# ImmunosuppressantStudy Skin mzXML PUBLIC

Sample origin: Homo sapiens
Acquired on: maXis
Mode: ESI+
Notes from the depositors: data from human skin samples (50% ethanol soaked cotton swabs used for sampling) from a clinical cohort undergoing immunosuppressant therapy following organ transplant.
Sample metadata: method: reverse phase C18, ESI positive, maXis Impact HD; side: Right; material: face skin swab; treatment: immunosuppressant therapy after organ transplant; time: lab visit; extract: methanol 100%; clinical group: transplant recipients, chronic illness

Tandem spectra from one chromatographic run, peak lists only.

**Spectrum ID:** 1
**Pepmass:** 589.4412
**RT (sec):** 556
(589.4423 | 100)
(587.4256 | 10)
(587.5419 | 9)
(275.1214 | 7)
(303.1926 | 7)
(249.1055 | 5)
(586.4560 | 4)
(219.1053 | 3)
(305.1733 | 3)
(329.1837 | 3)

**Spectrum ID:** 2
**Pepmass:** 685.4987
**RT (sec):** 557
(401.2274 | 100)
(685.4991 | 58)
(683.4849 | 38)
(402.2307 | 29)
(403.2423 | 24)
(399.2115 | 17)
(682.5684 | 14)
(309.2800 | 13)
(317.1712 | 11)
(151.1086 | 10)

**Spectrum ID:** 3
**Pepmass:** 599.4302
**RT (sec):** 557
(315.1568 | 100)
(317.1732 | 46)
(599.4326 | 25)
(319.1858 | 20)
(317.2103 | 18)
(316.1597 | 14)
(345.2451 | 9)
(301.1842 | 7)
(343.2232 | 7)
(179.1082 | 6)

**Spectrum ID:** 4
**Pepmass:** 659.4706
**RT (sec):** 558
(657.4971 | 100)
(345.2030 | 50)
(361.2356 | 48)
(346.2411 | 39)
(656.4947 | 38)
(345.2362 | 38)
(333.1705 | 36)
(249.1105 | 35)
(225.0776 | 34)
(403.2518 | 26)

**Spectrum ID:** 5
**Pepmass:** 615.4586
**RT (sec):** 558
(317.1728 | 100)
(301.1407 | 47)
(615.4566 | 39)
(319.1879 | 32)
(111.0789 | 26)
(329.2108 | 22)
(302.1455 | 16)
(613.4422 | 16)
(303.1543 | 15)
(318.1733 | 14)

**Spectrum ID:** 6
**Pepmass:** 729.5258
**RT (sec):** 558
(729.5267 | 100)
(417.2237 | 52)
(727.5134 | 29)
(261.1460 | 22)
(445.2588 | 18)
(726.5987 | 18)
(726.5027 | 16)
(418.2256 | 16)
(725.5948 | 15)
(473.2905 | 14)

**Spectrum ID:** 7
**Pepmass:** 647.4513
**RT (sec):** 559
(647.4517 | 100)
(645.4694 | 84)
(391.2126 | 25)
(347.2152 | 16)
(317.1699 | 13)
(115.0758 | 12)
(335.1845 | 10)
(219.1380 | 10)
(363.2137 | 10)
(575.3989 | 10)

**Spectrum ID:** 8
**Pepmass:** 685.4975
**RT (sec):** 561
(401.2276 | 100)
(685.4943 | 56)
(402.2324 | 27)
(317.1674 | 12)
(683.4814 | 11)
(403.2402 | 11)
(682.5630 | 9)
(399.2098 | 6)
(683.5640 | 5)
(153.0897 | 5)

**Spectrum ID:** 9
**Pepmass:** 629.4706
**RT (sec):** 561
(317.1709 | 100)
(629.4727 | 37)
(315.1546 | 19)
(318.1748 | 18)
(627.4615 | 16)
(345.2039 | 16)
(347.2155 | 15)
(319.1830 | 9)
(343.1837 | 8)
(559.4312 | 7)

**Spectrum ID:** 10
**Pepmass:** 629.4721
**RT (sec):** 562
(317.1711 | 100)
(629.4700 | 28)
(318.1738 | 21)
(627.4568 | 9)
(315.1565 | 5)
(345.1995 | 5)
(283.2651 | 4)
(347.2164 | 3)
(319.1829 | 3)
(375.2488 | 3)

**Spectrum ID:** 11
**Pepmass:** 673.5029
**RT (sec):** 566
(673.5081 | 100)
(389.2285 | 70)
(361.2340 | 49)
(283.2643 | 45)
(361.2009 | 40)
(359.2213 | 26)
(671.4838 | 23)
(391.2497 | 23)
(333.1674 | 20)
(670.5310 | 17)

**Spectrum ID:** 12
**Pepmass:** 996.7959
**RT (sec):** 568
(283.2646 | 100)
(284.2658 | 19)
(311.2961 | 16)
(255.2335 | 11)
(996.7922 | 9)
(312.3010 | 5)
(243.1303 | 3)
(327.2826 | 2)
(285.2751 | 2)
(256.2422 | 2)

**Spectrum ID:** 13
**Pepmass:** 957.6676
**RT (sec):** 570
(283.2645 | 100)
(284.2673 | 78)
(955.6977 | 70)
(233.1715 | 46)
(87.0442 | 46)
(261.1670 | 44)
(203.1269 | 41)
(255.2295 | 38)
(953.7145 | 34)
(417.2363 | 31)

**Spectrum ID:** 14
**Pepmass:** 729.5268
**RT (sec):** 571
(729.5278 | 100)
(417.2253 | 33)
(727.5193 | 27)
(311.2973 | 16)
(445.2598 | 14)
(726.5310 | 13)
(726.5985 | 12)
(473.2874 | 9)
(109.1020 | 8)
(401.2312 | 7)

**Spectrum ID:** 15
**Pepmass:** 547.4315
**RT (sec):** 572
(263.1614 | 100)
(547.4327 | 29)
(264.1676 | 13)
(217.1141 | 13)
(281.1338 | 12)
(545.4559 | 9)
(181.0853 | 8)
(165.0954 | 8)
(229.1969 | 8)
(544.4052 | 8)

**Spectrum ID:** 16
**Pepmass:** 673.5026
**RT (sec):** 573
(673.5001 | 100)
(389.2273 | 51)
(333.1680 | 28)
(283.2614 | 27)
(361.2354 | 23)
(385.2345 | 23)
(671.4801 | 21)
(359.2202 | 17)
(345.2007 | 15)
(362.2387 | 13)

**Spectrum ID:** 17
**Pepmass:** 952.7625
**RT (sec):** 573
(283.2625 | 100)
(284.2652 | 22)
(255.2312 | 11)
(952.7582 | 10)
(311.2923 | 9)
(312.2958 | 4)
(327.2862 | 4)
(949.6757 | 3)
(415.3392 | 3)
(950.7237 | 3)

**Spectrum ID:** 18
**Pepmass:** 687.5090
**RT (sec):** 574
(403.2437 | 100)
(687.5129 | 72)
(685.5000 | 56)
(377.2296 | 45)
(404.2473 | 35)
(149.0952 | 27)
(685.4355 | 23)
(345.2014 | 22)
(378.2359 | 22)
(361.2308 | 21)

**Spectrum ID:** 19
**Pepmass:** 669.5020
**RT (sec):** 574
(385.2329 | 100)
(669.5039 | 69)
(667.4590 | 41)
(359.2184 | 34)
(667.7947 | 34)
(167.1058 | 34)
(275.1596 | 31)
(195.0987 | 27)
(149.0961 | 23)
(389.2314 | 23)

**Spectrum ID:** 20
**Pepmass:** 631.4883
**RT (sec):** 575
(319.1870 | 100)
(631.4860 | 26)
(320.1893 | 23)
(283.2614 | 19)
(629.4750 | 13)
(347.2154 | 9)
(345.2029 | 9)
(317.1693 | 8)
(629.5445 | 7)
(375.2533 | 5)

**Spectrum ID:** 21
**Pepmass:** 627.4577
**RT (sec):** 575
(319.1863 | 100)
(471.3793 | 54)
(625.4962 | 30)
(627.4544 | 24)
(472.3830 | 22)
(345.2031 | 22)
(317.1707 | 19)
(153.0924 | 19)
(179.1046 | 17)
(243.1806 | 14)

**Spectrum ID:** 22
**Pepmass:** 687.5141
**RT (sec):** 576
(687.5138 | 100)
(403.2445 | 96)
(685.4941 | 57)
(377.2273 | 46)
(685.4344 | 44)
(401.2297 | 39)
(684.4824 | 26)
(375.2147 | 24)
(404.2446 | 24)
(345.2041 | 23)

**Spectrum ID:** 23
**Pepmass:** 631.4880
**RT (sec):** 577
(319.1862 | 100)
(631.4842 | 33)
(320.1911 | 14)
(629.4738 | 11)
(283.2628 | 10)
(307.1866 | 7)
(317.1721 | 6)
(318.1772 | 5)
(261.1432 | 4)
(291.1486 | 4)

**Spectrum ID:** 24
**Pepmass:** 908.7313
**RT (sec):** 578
(283.2614 | 100)
(284.2643 | 26)
(311.2916 | 16)
(255.2319 | 12)
(908.7341 | 8)
(285.2671 | 4)
(906.6732 | 3)
(327.2863 | 3)
(312.2955 | 3)
(256.2368 | 2)

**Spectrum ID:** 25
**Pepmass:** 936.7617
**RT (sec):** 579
(283.2625 | 100)
(311.2928 | 70)
(284.2635 | 26)
(936.7612 | 18)
(312.2935 | 15)
(313.2985 | 8)
(934.6879 | 7)
(307.1898 | 6)
(107.0843 | 5)
(934.6375 | 5)

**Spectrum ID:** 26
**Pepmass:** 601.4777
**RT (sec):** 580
(261.1453 | 100)
(601.4766 | 34)
(262.1479 | 19)
(343.2235 | 8)
(289.1779 | 6)
(263.1582 | 6)
(309.2706 | 4)
(145.0986 | 4)
(157.0834 | 3)
(264.1582 | 3)

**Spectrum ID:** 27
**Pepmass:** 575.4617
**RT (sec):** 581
(235.1302 | 100)
(575.4588 | 51)
(233.1107 | 25)
(573.4505 | 24)
(213.1589 | 12)
(261.1489 | 12)
(236.1321 | 11)
(573.3574 | 10)
(217.1195 | 10)
(289.1737 | 10)

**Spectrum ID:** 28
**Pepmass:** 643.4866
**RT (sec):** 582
(317.1703 | 100)
(643.4890 | 33)
(318.1731 | 20)
(301.1428 | 17)
(641.4771 | 7)
(357.2026 | 6)
(361.2308 | 5)
(359.2175 | 5)
(302.1418 | 4)
(109.0668 | 4)

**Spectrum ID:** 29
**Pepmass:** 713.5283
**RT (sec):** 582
(401.2285 | 100)
(713.5265 | 73)
(311.2936 | 29)
(403.2413 | 24)
(711.5209 | 23)
(404.2448 | 16)
(429.3021 | 14)
(399.2127 | 13)
(335.2154 | 12)
(429.2578 | 12)

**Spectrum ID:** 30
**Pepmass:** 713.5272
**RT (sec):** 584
(401.2265 | 100)
(713.5262 | 50)
(402.2313 | 23)
(311.2896 | 14)
(403.2387 | 8)
(711.5215 | 8)
(430.2679 | 5)
(151.1111 | 5)
(399.2090 | 5)
(431.2750 | 4)
